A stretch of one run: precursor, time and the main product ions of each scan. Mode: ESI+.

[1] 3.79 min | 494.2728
mass=177.114, intensity=4 | mass=491.266, intensity=12 | mass=491.765, intensity=6
mass=494.272, intensity=100

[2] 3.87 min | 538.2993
mass=133.085, intensity=3 | mass=144.078, intensity=2 | mass=177.113, intensity=3
mass=535.292, intensity=9 | mass=535.793, intensity=6 | mass=538.299, intensity=100

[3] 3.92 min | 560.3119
mass=89.061, intensity=3 | mass=129.103, intensity=4 | mass=133.085, intensity=4
mass=557.305, intensity=7 | mass=557.807, intensity=6 | mass=558.313, intensity=3
mass=560.312, intensity=100

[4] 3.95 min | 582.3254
mass=120.079, intensity=2 | mass=133.086, intensity=6 | mass=166.086, intensity=2
mass=177.114, intensity=2 | mass=579.317, intensity=6 | mass=579.816, intensity=3
mass=580.321, intensity=2 | mass=582.324, intensity=100

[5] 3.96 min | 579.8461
mass=89.062, intensity=63 | mass=120.080, intensity=59 | mass=129.106, intensity=54
mass=133.088, intensity=100 | mass=177.111, intensity=79 | mass=221.137, intensity=39

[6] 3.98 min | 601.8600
mass=120.082, intensity=39 | mass=129.102, intensity=28 | mass=133.087, intensity=100
mass=144.077, intensity=65 | mass=166.089, intensity=31 | mass=177.115, intensity=56

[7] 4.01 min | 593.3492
mass=120.085, intensity=6 | mass=129.101, intensity=4 | mass=133.085, intensity=4
mass=343.167, intensity=100 | mass=344.174, intensity=33 | mass=345.177, intensity=7
mass=466.230, intensity=8 | mass=467.234, intensity=5 | mass=468.245, intensity=5
mass=591.325, intensity=17

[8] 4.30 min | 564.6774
mass=58.045, intensity=12 | mass=73.030, intensity=13 | mass=80.055, intensity=16
mass=89.060, intensity=60 | mass=102.068, intensity=18 | mass=124.082, intensity=17
mass=133.086, intensity=100 | mass=144.078, intensity=16 | mass=166.091, intensity=14
mass=177.114, intensity=24

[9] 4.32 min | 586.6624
mass=89.059, intensity=35 | mass=102.068, intensity=22 | mass=124.081, intensity=26
mass=133.086, intensity=64 | mass=144.077, intensity=16 | mass=166.091, intensity=13
mass=177.112, intensity=49 | mass=584.658, intensity=35 | mass=584.994, intensity=20
mass=586.663, intensity=100

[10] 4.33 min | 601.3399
mass=89.061, intensity=18 | mass=124.081, intensity=19 | mass=133.086, intensity=54
mass=144.076, intensity=27 | mass=146.095, intensity=16 | mass=166.091, intensity=13
mass=177.113, intensity=34 | mass=599.327, intensity=39 | mass=599.667, intensity=24
mass=601.337, intensity=100

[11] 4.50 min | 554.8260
mass=73.030, intensity=14 | mass=89.062, intensity=53 | mass=102.068, intensity=27
mass=124.082, intensity=34 | mass=133.086, intensity=100 | mass=144.078, intensity=31
mass=146.093, intensity=21 | mass=155.101, intensity=14 | mass=166.089, intensity=13
mass=177.112, intensity=50

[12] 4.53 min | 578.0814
mass=73.031, intensity=17 | mass=80.057, intensity=13 | mass=89.061, intensity=69
mass=102.068, intensity=43 | mass=124.082, intensity=34 | mass=133.087, intensity=100
mass=144.078, intensity=28 | mass=146.095, intensity=18 | mass=155.100, intensity=12
mass=177.113, intensity=32

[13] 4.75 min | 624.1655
mass=80.056, intensity=5 | mass=89.061, intensity=17 | mass=102.068, intensity=13
mass=124.081, intensity=13 | mass=133.087, intensity=30 | mass=144.078, intensity=5
mass=146.095, intensity=7 | mass=177.113, intensity=12 | mass=540.009, intensity=11
mass=622.032, intensity=100

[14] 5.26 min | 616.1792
mass=393.972, intensity=4 | mass=413.978, intensity=6 | mass=475.995, intensity=6
mass=477.990, intensity=9 | mass=540.013, intensity=15 | mass=557.164, intensity=30
mass=558.020, intensity=5 | mass=558.170, intensity=10 | mass=614.177, intensity=5
mass=616.179, intensity=100

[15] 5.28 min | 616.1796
mass=393.970, intensity=1 | mass=477.988, intensity=1 | mass=498.150, intensity=1
mass=540.008, intensity=3 | mass=555.173, intensity=2 | mass=557.165, intensity=35
mass=558.168, intensity=13 | mass=559.175, intensity=3 | mass=614.184, intensity=7
mass=616.179, intensity=100

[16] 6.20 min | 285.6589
mass=104.107, intensity=32 | mass=112.991, intensity=46 | mass=131.000, intensity=40
mass=136.932, intensity=38 | mass=154.942, intensity=34 | mass=172.952, intensity=30
mass=180.958, intensity=33 | mass=184.075, intensity=100 | mass=198.968, intensity=57
mass=216.981, intensity=35

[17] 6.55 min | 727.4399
mass=89.061, intensity=5 | mass=133.085, intensity=9 | mass=166.091, intensity=5
mass=177.111, intensity=4 | mass=247.207, intensity=7 | mass=291.236, intensity=7
mass=495.264, intensity=3 | mass=724.423, intensity=4 | mass=725.456, intensity=4
mass=727.438, intensity=100

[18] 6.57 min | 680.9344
mass=121.066, intensity=34 | mass=124.080, intensity=55 | mass=133.087, intensity=98
mass=165.096, intensity=56 | mass=166.090, intensity=65 | mass=177.112, intensity=93
mass=247.207, intensity=100 | mass=291.236, intensity=59 | mass=496.257, intensity=36
mass=640.349, intensity=36

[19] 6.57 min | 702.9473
mass=89.061, intensity=82 | mass=166.089, intensity=74 | mass=177.114, intensity=65
mass=247.205, intensity=58 | mass=644.010, intensity=100

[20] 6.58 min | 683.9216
mass=89.060, intensity=9 | mass=133.088, intensity=17 | mass=144.077, intensity=6
mass=247.202, intensity=6 | mass=680.893, intensity=7 | mass=683.911, intensity=100

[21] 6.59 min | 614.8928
mass=124.083, intensity=81 | mass=166.090, intensity=100 | mass=177.113, intensity=87
mass=451.228, intensity=75

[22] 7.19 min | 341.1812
mass=183.034, intensity=7 | mass=211.065, intensity=5 | mass=229.078, intensity=7
mass=251.096, intensity=6 | mass=269.111, intensity=6 | mass=341.181, intensity=100

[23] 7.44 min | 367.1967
mass=105.002, intensity=4 | mass=123.012, intensity=4 | mass=191.037, intensity=3
mass=193.041, intensity=3 | mass=215.056, intensity=4 | mass=219.071, intensity=3
mass=237.081, intensity=4 | mass=249.081, intensity=4 | mass=267.089, intensity=7
mass=367.196, intensity=100

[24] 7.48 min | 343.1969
mass=71.953, intensity=4 | mass=141.022, intensity=3 | mass=146.997, intensity=3
mass=201.046, intensity=2 | mass=211.065, intensity=5 | mass=225.079, intensity=3
mass=229.077, intensity=6 | mass=233.120, intensity=2 | mass=343.196, intensity=100

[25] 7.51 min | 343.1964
mass=151.006, intensity=3 | mass=183.035, intensity=6 | mass=189.048, intensity=3
mass=193.050, intensity=4 | mass=211.067, intensity=4 | mass=223.062, intensity=4
mass=229.076, intensity=4 | mass=263.096, intensity=3 | mass=337.206, intensity=4
mass=343.196, intensity=100

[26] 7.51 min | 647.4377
mass=327.218, intensity=2 | mass=343.196, intensity=100 | mass=344.201, intensity=21
mass=345.205, intensity=3 | mass=349.212, intensity=6 | mass=361.207, intensity=36
mass=362.210, intensity=11 | mass=367.195, intensity=4 | mass=384.228, intensity=2
mass=645.418, intensity=7

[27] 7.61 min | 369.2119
mass=128.986, intensity=7 | mass=251.097, intensity=6 | mass=257.108, intensity=6
mass=369.212, intensity=100

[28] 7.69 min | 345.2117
mass=128.988, intensity=4 | mass=146.998, intensity=5 | mass=345.213, intensity=100

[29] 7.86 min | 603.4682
mass=321.214, intensity=13 | mass=322.214, intensity=4 | mass=339.222, intensity=100
mass=340.226, intensity=22 | mass=341.231, intensity=2 | mass=343.219, intensity=2
mass=357.234, intensity=28 | mass=358.237, intensity=5

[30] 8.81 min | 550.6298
mass=282.283, intensity=4 | mass=548.609, intensity=6 | mass=550.632, intensity=100

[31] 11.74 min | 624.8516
mass=90.974, intensity=3 | mass=158.965, intensity=6 | mass=216.924, intensity=5
mass=226.954, intensity=8 | mass=393.974, intensity=3 | mass=477.989, intensity=5
mass=540.007, intensity=13 | mass=558.028, intensity=3 | mass=622.033, intensity=100
mass=623.036, intensity=15

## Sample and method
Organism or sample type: Homo sapiens
MS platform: impact
Sample: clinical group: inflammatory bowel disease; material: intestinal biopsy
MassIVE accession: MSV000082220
